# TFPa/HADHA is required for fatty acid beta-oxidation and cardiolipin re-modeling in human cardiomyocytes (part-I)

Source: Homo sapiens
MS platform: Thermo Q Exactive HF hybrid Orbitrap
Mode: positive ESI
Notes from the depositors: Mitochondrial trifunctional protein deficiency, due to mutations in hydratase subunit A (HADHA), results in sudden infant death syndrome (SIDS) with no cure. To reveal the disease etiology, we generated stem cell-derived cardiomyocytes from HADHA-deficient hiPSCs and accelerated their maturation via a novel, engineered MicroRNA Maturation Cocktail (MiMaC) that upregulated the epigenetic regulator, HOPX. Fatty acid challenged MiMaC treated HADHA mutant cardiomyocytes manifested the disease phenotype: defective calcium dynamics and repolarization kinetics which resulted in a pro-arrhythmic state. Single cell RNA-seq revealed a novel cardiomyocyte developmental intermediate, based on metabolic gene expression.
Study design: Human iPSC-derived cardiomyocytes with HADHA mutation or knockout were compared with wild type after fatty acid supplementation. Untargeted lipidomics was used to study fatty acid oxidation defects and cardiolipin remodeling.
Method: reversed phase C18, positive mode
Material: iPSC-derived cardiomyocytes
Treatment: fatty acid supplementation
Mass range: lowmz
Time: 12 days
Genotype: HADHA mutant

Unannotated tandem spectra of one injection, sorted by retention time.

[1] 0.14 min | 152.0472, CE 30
  Ion m/z         I
  101.929        11
  124.077        13
  124.087        17
  152.047       999

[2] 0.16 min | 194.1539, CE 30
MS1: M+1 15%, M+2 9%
  Ion m/z         I
   98.060        18
  135.044        65
  194.154       999

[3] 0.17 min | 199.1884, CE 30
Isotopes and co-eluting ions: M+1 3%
  Ion m/z         I
   74.096        21
   80.948        10
  199.189       999

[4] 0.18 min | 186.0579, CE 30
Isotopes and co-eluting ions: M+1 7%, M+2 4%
  Ion m/z         I
   93.057        12
  106.065        57
  168.048        22
  186.058       999

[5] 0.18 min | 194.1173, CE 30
  Ion m/z         I
   84.044        44
   98.060        57
  135.044       364
  194.119       999

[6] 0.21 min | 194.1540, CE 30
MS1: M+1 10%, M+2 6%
  Ion m/z         I
   84.044         8
   98.060        11
  135.044        62
  194.154       999

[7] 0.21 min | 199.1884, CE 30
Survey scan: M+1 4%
  Ion m/z         I
   74.096        23
   80.948        13
  100.076        12
  199.189       999

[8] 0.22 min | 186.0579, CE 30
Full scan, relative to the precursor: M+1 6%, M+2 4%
  Ion m/z         I
   93.057        13
  106.065        63
  168.047        25
  186.058       999

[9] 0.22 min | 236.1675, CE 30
  Ion m/z         I
  104.071       999
  121.068        40
  133.104        78
  135.083        46
  141.001        69
  171.120       234
  219.016        46
  219.047       465
  236.168       442

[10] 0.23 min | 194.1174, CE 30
  Ion m/z         I
   98.060        85
  135.044       344
  194.120       999

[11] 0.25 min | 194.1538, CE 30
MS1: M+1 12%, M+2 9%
  Ion m/z         I
   98.060        18
  135.044        71
  194.154       999

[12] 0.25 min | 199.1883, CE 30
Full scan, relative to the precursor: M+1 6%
  Ion m/z         I
   74.097        23
   80.948         9
  100.076        10
  199.189       999

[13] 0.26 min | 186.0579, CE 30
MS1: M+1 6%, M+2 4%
  Ion m/z         I
   93.057        10
  106.065        56
  168.047        23
  186.058       999

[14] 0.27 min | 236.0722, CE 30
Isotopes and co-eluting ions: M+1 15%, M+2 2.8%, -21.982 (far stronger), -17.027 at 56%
  Ion m/z         I
  104.071       999
  133.105        85
  141.000        85
  171.120       102
  219.048       443
  236.071        66

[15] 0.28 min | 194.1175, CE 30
  Ion m/z         I
   98.060        67
  135.044       373
  194.120       999

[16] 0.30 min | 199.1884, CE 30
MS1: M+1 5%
  Ion m/z         I
   74.097        18
   80.948         9
   83.086         5
  100.076         8
  199.189       999

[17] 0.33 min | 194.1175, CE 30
  Ion m/z         I
   98.060        73
  135.044       358
  194.120       999

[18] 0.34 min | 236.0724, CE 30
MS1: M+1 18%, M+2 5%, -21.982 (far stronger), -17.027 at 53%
  Ion m/z         I
   95.049        37
  104.071       999
  133.104       141
  135.084        57
  141.000        50
  171.120       221
  219.021        83
  219.047       430
  236.072        47

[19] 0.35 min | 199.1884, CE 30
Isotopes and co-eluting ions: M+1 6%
  Ion m/z         I
   74.096        23
   80.948         9
  100.076        11
  199.189       999

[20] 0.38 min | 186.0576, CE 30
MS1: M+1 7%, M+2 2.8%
  Ion m/z         I
   93.057        10
  106.065        63
  168.047        27
  186.058       999

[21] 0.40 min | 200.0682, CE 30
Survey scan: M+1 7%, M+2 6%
  Ion m/z         I
  140.994       867
  158.027        44
  182.063       219
  182.135        38
  200.070       999

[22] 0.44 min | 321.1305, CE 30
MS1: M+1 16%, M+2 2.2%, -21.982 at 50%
  Ion m/z         I
  191.085         6
  321.131       999

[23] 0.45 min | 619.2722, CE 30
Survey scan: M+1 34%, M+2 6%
  Ion m/z         I
  321.131       999

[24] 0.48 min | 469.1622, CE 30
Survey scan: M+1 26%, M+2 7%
  Ion m/z         I
  469.162       999

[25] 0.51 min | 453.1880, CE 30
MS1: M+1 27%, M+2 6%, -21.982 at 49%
  Ion m/z         I
  453.188       999
  453.338         6

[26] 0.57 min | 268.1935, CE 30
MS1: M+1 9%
  Ion m/z         I
  183.092        39
  184.095        43
  211.123       999
  253.170       135
  268.193       906

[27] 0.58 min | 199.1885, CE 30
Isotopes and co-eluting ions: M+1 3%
  Ion m/z         I
   74.096        25
  100.075        10
  199.189       999

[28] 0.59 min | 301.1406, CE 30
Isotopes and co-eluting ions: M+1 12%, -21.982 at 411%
  Ion m/z         I
   72.522        11
   75.615        11
  219.026        19
  301.143       999

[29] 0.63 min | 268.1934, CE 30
  Ion m/z         I
  183.092        39
  184.096        53
  211.123       999
  253.170       144
  268.193       913

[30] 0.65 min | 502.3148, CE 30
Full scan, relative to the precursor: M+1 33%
  Ion m/z         I
   88.076        25
   88.112       999
  119.086        67

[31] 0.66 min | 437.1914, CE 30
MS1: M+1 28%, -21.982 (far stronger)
  Ion m/z         I
  303.120        16
  437.193       999

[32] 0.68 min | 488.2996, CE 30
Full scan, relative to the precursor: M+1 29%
  Ion m/z         I
   74.096       999
  119.086       236
  135.080        47
  415.211        34

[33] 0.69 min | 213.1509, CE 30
  Ion m/z         I
   74.950       444
   77.058       469
   83.972       504
   88.076       999
  125.871       489
  141.001       851

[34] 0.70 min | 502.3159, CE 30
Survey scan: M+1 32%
  Ion m/z         I
   88.076        32
   88.112       999
  119.086        99

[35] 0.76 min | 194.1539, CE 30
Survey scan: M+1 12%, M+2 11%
  Ion m/z         I
   98.060        16
  135.044        66
  194.154       999

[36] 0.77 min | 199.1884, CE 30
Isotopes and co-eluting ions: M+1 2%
  Ion m/z         I
   74.097        26
  199.189       999

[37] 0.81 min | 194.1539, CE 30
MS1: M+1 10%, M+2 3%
  Ion m/z         I
   98.060        16
  135.044        74
  194.154       999

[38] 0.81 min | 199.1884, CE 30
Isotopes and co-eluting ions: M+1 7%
  Ion m/z         I
   74.096        24
  100.075        12
  199.189       999

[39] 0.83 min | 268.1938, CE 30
  Ion m/z         I
  167.068        23
  183.092        49
  184.095        76
  211.123       883
  253.170       125
  268.192       999

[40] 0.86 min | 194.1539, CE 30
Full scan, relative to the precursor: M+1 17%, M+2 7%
  Ion m/z         I
   84.044         8
   98.060        13
  135.044        64
  194.154       999

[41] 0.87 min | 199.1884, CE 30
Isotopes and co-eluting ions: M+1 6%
  Ion m/z         I
   74.096        24
  100.075        10
  199.189       999

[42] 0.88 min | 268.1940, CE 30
  Ion m/z         I
  167.069        25
  183.091        58
  184.095       107
  211.123       919
  253.170       145
  268.192       999

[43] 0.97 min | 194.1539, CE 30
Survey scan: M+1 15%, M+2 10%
  Ion m/z         I
   98.060        14
  135.044        75
  194.154       999

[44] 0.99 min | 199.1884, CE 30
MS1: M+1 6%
  Ion m/z         I
   74.096        24
  100.075         5
  199.189       999

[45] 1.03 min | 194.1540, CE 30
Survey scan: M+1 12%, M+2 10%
  Ion m/z         I
   84.044         8
   98.060        13
  135.044        67
  194.154       999

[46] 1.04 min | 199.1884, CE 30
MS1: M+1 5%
  Ion m/z         I
   74.097        23
  100.076         9
  199.189       999

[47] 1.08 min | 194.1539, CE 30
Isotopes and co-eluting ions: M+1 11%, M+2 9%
  Ion m/z         I
   84.044         8
   98.060        13
  135.044        73
  194.154       999

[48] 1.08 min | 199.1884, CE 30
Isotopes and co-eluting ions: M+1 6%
  Ion m/z         I
   74.097        18
  199.189       999

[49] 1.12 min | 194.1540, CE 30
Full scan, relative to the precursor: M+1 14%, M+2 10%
  Ion m/z         I
   98.060        15
  135.044        70
  194.154       999

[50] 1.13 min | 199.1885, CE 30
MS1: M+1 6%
  Ion m/z         I
   74.096        18
  100.076        10
  199.189       999

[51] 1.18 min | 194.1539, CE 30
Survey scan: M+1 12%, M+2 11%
  Ion m/z         I
   98.060        16
  135.044        64
  194.154       999

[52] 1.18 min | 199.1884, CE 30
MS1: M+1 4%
  Ion m/z         I
   74.097        21
  100.076         8
  199.189       999

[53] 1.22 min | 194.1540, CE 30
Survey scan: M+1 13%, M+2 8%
  Ion m/z         I
   98.060        16
  135.044        65
  194.154       999

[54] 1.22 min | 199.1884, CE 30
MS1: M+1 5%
  Ion m/z         I
   74.096        23
  100.076         5
  199.189       999

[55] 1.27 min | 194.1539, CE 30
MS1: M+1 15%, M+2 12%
  Ion m/z         I
   98.060        16
  135.044        63
  194.154       999

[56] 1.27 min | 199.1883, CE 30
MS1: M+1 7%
  Ion m/z         I
   74.096        17
  100.075         9
  199.189       999

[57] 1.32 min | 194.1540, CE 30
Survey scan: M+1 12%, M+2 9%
  Ion m/z         I
   98.060        10
  135.044        63
  194.154       999

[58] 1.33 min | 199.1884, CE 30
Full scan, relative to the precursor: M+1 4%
  Ion m/z         I
   74.096        21
  100.075         9
  199.189       999

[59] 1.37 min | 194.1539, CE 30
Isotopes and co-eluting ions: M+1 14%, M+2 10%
  Ion m/z         I
   98.060        18
  135.044        75
  194.154       999

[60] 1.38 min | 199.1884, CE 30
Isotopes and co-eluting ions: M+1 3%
  Ion m/z         I
   74.096        21
  100.076        11
  199.189       999
